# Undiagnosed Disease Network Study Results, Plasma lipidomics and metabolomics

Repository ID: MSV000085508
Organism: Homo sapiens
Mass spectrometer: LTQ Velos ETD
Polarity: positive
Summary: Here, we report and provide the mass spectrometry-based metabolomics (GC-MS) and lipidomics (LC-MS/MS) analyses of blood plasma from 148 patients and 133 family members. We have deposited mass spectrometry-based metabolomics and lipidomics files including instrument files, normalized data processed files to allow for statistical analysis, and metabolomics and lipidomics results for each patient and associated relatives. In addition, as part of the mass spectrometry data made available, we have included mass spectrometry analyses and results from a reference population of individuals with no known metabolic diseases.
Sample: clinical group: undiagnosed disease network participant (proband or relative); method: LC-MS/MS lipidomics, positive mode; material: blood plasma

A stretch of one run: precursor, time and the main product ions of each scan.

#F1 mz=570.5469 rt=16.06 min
123.010 63
134.956 112
148.991 65
225.103 464
226.123 80
254.215 197
272.227 999
273.205 186
328.346 139
496.409 130

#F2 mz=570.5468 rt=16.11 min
121.018 53
135.083 114
137.076 48
149.059 76
151.082 47
225.201 532
272.301 999
328.314 146
371.229 55
553.519 99

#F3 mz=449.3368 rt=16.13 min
349.327 88
389.331 144
390.221 141
391.169 216
413.375 118
419.229 201
420.046 131
431.310 999
432.404 184
440.181 196

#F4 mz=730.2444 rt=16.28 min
184.074 999
185.077 170
255.234 184
281.053 205
285.011 281
299.061 146
341.018 345
355.071 788
359.030 356
367.794 139

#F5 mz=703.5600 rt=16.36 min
184.056 999
185.041 301
186.016 104
684.581 59
685.620 128

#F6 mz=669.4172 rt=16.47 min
544.521 65
545.440 226
551.302 64
593.492 43
611.415 999
612.324 42
614.828 40
634.607 57
636.538 48
651.545 75

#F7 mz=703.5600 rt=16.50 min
184.031 999
185.013 322
186.018 110
685.536 144

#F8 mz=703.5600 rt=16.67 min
184.002 999
184.996 325
185.993 118
685.514 147

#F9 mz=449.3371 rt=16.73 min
293.294 101
349.107 109
389.213 336
391.391 293
407.045 143
413.322 144
431.364 999
432.244 256
433.117 190
440.431 532

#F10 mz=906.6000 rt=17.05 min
341.222 253
355.051 143
429.089 111
478.278 84
602.185 56
627.594 999
628.637 263
667.663 77
889.113 159
889.770 193

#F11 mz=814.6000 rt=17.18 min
627.535 127
628.555 241
629.495 999
756.493 96

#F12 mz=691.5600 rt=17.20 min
184.074 999
185.077 263
186.078 109

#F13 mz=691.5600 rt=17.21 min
183.983 999
184.973 276
185.964 115
672.537 42
673.511 118

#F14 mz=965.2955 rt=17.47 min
743.507 196
802.520 999
803.522 559
828.462 963
829.570 520
878.469 190
879.539 912
880.572 340
947.528 283
948.716 285

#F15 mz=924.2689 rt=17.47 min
149.045 153
223.064 104
266.998 189
281.051 292
285.010 330
299.062 220
341.018 397
355.070 999
359.028 364
429.088 138

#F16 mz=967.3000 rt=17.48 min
662.692 68
710.393 104
780.273 77
802.658 114
806.519 78
831.044 131
881.499 999
882.415 574
948.850 85
949.569 86

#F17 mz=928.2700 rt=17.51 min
356.094 258
357.084 347
358.206 204
429.110 303
430.093 335
431.139 656
432.050 276
433.159 294
892.104 257
893.127 999

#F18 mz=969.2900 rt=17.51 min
487.699 338
502.692 325
657.558 314
780.665 630
806.558 338
854.518 655
883.521 999
903.880 452
908.448 294
950.797 347

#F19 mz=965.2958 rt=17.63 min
502.449 167
634.822 134
778.606 474
804.627 999
806.764 189
880.482 848
881.598 882
884.441 192
891.697 150
949.734 216

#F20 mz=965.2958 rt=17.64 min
802.574 123
804.499 315
805.726 137
806.550 170
828.612 166
829.565 184
880.455 999
882.485 167
904.170 137
947.797 270

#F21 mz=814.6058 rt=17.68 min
628.623 65
629.559 498
673.562 259
755.724 65
756.560 999

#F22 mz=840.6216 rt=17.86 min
655.491 999
657.446 53
699.623 52
780.661 110
781.458 286
782.600 187
822.684 41
823.600 54

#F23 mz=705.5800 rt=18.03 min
184.073 999
185.077 284
186.078 121

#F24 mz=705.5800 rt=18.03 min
183.978 999
184.963 279
185.967 99
686.534 61
687.525 119

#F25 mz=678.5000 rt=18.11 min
109.101 42
184.074 213
535.470 119
536.476 129
537.479 999

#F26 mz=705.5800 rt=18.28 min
183.984 999
184.982 275
185.993 83
686.505 77
687.491 109

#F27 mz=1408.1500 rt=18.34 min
703.511 887
704.490 999
705.492 192
885.971 61
886.672 486
887.596 647
888.571 149

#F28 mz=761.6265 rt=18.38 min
184.017 711
430.022 290
431.064 601
432.030 348
593.312 164
669.086 237
670.080 312
702.798 359
703.521 866
743.556 999

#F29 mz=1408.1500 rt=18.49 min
686.612 43
703.018 52
703.626 824
704.578 999
705.581 243
886.616 545
887.653 753
888.636 153

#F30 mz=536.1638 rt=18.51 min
147.066 141
149.045 532
221.085 144
281.051 999
299.062 722
326.966 146
341.018 157
344.977 200
359.029 108
415.037 445

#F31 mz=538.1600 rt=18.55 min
147.066 227
149.045 845
151.042 251
281.051 868
282.052 379
283.049 999
299.062 652
300.062 292
301.059 785
417.035 948

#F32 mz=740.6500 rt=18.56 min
184.021 999
185.031 244
186.072 87
520.607 45
555.644 41
710.781 493
711.588 48
722.690 139

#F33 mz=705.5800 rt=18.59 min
184.073 999
185.077 266
186.078 112

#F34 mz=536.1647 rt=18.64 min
147.066 136
149.045 537
221.085 149
223.064 116
281.052 999
299.062 799
341.018 158
344.977 177
359.029 130
415.037 589

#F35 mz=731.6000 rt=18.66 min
184.073 999
185.077 268
186.078 110

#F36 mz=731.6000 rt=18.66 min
183.994 999
185.017 381
186.074 105
713.657 207

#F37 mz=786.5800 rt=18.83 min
125.000 45
184.074 999
185.077 416
186.078 404
187.081 77

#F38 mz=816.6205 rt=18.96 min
184.009 60
631.517 527
675.490 373
758.552 999

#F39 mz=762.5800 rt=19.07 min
125.000 40
184.074 999
185.077 438
186.078 470
187.082 103

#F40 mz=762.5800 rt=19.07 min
184.015 999
185.040 553
186.045 570
187.118 125

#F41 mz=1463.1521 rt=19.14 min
705.508 565
706.516 573
758.479 913
759.465 985
772.468 70
773.513 85
941.528 705
942.526 999

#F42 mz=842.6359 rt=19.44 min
184.141 58
657.510 343
659.549 164
783.463 489
784.584 999
785.530 43

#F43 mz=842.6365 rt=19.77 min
184.063 115
657.565 330
782.659 46
783.571 270
784.599 999

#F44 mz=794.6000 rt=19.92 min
184.030 999
185.017 153
526.414 43
527.334 87
735.496 164

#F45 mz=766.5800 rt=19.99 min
183.991 361
526.253 41
625.438 999
705.441 47
706.419 483
707.401 210

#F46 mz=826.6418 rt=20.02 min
184.132 330
343.315 67
570.383 101
641.549 69
758.410 57
764.525 82
767.525 883
768.610 999
808.584 58
812.768 50

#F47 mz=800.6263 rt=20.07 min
183.943 302
184.989 65
416.254 74
464.273 113
490.319 55
741.514 129
742.498 999
770.207 55
771.142 170

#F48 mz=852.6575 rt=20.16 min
464.223 144
669.551 65
711.423 49
767.461 68
792.691 191
793.635 137
794.577 999
834.533 125
835.493 69
852.656 96

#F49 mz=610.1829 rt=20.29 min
149.045 148
221.085 300
239.095 98
266.999 102
281.051 195
285.010 214
299.062 143
355.070 999
400.985 155
415.037 112

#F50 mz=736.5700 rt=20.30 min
184.074 999
185.077 251
186.078 102

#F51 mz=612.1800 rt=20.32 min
281.031 53
355.031 560
356.040 365
357.042 999
373.060 62
579.067 85

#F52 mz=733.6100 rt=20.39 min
184.073 999
185.077 246
186.078 100

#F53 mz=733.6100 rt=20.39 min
183.992 999
184.996 309
186.057 125
715.486 149

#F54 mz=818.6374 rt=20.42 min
184.080 235
633.601 103
677.560 70
759.541 184
760.524 999

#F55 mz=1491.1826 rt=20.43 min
731.516 565
760.513 883
774.497 81
943.524 999

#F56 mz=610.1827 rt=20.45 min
149.045 142
221.085 290
239.095 98
266.999 95
281.052 185
285.010 210
299.062 145
355.071 999
400.985 156
415.037 109

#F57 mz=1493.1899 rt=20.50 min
731.562 306
732.511 562
733.492 299
760.514 512
761.490 949
762.505 465
775.526 88
943.516 472
944.581 999
945.590 802

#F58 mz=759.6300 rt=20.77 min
184.001 999
184.998 181
185.959 80
741.680 150

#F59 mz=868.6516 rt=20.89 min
502.307 143
683.553 206
808.526 166
809.617 225
810.579 999

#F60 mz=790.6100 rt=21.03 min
120.966 41
164.009 73
184.074 999
185.077 387
186.078 371
187.081 81
627.536 51
649.518 194

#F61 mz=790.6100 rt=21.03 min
183.985 761
184.996 328
186.010 282
187.060 78
649.456 935
667.490 68
747.428 999

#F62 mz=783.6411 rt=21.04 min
184.033 999
185.007 72
600.529 47
723.515 59
724.459 247
765.633 143

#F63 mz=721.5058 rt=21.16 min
184.074 999
185.077 143
280.300 203

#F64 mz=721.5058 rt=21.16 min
184.056 999
186.119 71
483.405 99
575.190 65
580.563 126
595.662 84
596.500 163
597.651 210
663.522 56
674.530 60

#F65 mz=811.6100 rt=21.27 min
184.049 999
185.062 117
751.539 196
752.528 68
793.735 40

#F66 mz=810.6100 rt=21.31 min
184.025 999
185.007 50
626.503 68
749.569 48
750.488 468
751.495 160
791.678 44
792.602 76

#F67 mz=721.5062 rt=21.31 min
184.073 999
185.077 291
186.078 141

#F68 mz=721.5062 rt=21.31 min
183.967 999
184.949 324
185.989 236
479.296 42
480.341 80

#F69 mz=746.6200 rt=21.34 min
184.024 999
185.008 172
603.481 45
604.573 75
605.518 467
728.580 122

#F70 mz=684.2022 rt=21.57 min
149.045 332
221.085 443
225.043 295
281.051 195
285.010 208
341.018 999
355.070 612
359.029 775
400.985 164
429.089 308

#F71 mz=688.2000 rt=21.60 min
149.045 485
221.084 383
223.081 343
342.019 336
343.016 999
344.016 450
345.015 399
357.068 699
361.027 792
431.087 377

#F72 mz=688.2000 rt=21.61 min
342.947 166
344.973 88
357.029 270
358.003 122
359.024 107
429.031 151
430.033 260
431.046 999
432.042 588
433.050 839

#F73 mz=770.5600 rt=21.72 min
184.038 373
629.573 999
710.541 126
711.516 43

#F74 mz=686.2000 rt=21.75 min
149.045 666
221.085 747
225.043 564
341.018 911
342.019 598
343.016 999
355.070 672
357.067 661
359.029 813
361.027 868

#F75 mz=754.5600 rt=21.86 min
361.240 131
362.268 254
363.342 160
392.298 663
393.289 999
394.279 513
735.537 52
736.535 310

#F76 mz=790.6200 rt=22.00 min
184.015 999
184.966 171
343.148 45
747.438 114

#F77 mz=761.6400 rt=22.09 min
183.988 999
185.009 295
186.047 108
743.562 152

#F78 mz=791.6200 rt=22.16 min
184.074 999
185.077 297
186.078 189

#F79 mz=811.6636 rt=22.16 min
184.026 999
184.908 58
628.556 68
751.553 136
752.529 287
753.510 62
793.634 189
794.642 75

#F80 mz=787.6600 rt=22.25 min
184.036 999
185.017 268
186.014 62
769.645 224

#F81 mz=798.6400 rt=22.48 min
183.946 999
655.497 65
656.515 272
657.491 775
738.466 65
739.466 54

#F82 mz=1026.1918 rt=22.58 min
149.045 695
221.085 437
281.052 209
400.983 250
460.952 391
534.972 411
594.937 485
654.903 258
728.925 999
742.980 263

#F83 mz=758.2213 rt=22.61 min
149.045 635
184.074 249
221.085 519
225.043 311
281.052 999
299.062 737
341.018 696
355.071 478
359.029 543
415.038 604

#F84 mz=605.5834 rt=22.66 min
299.241 838
346.327 768
569.692 77
570.549 999
587.683 57
588.526 939

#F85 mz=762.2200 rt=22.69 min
184.032 999
281.060 161
282.041 129
283.028 220
431.096 125
432.053 97
505.099 190
506.143 118
507.050 250
638.543 736

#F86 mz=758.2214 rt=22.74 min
149.045 634
221.085 464
225.043 295
281.051 999
299.062 755
341.018 708
355.070 475
359.029 565
415.037 580
429.089 189

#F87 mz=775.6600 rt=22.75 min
184.049 999
185.060 291
186.026 100
756.600 51
757.641 179

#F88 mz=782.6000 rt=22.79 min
184.073 999
389.305 283
390.309 583
391.312 389
392.291 72
393.297 89
394.300 41

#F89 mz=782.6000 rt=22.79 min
389.327 276
390.322 471
391.345 286
392.316 780
393.310 999
394.310 461
722.533 77
723.566 71
763.577 123
764.590 263

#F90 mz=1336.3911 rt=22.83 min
484.306 162
572.517 43
849.640 76
971.790 999
1005.712 83
1133.230 121
1134.003 156
1248.077 113
1280.482 236

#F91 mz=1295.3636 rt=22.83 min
267.077 96
341.039 113
355.006 172
356.061 176
429.057 256
1092.692 130
1248.860 148
1260.877 999
1268.530 153
1278.253 149

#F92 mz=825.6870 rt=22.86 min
183.958 999
765.474 78
766.475 172
795.712 58
807.562 215

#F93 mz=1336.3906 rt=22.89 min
627.663 500
713.411 437
759.506 379
795.607 560
812.681 697
822.533 999
848.646 460
970.686 314
1133.707 821
1318.539 710

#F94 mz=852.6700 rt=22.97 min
183.998 999
184.998 201
185.971 75
792.510 63
793.572 114

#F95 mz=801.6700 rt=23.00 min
184.037 999
185.057 214
782.696 129
783.689 129

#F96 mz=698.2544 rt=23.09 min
147.066 122
149.045 475
207.033 184
221.085 999
225.043 599
239.095 324
281.051 384
295.103 331
299.062 280
369.123 138

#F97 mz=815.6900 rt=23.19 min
184.002 999
185.039 238
186.115 89
797.613 257

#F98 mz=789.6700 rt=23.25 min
183.986 999
184.979 226
185.967 49
770.557 147
771.586 136

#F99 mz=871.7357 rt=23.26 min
573.438 95
586.593 85
686.653 82
688.511 523
689.600 131
767.563 99
812.446 721
813.627 999
853.057 191
853.867 185

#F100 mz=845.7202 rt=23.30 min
184.005 692
268.030 493
529.962 273
530.959 235
630.594 343
761.562 564
786.286 185
815.963 418
827.635 999
836.416 975
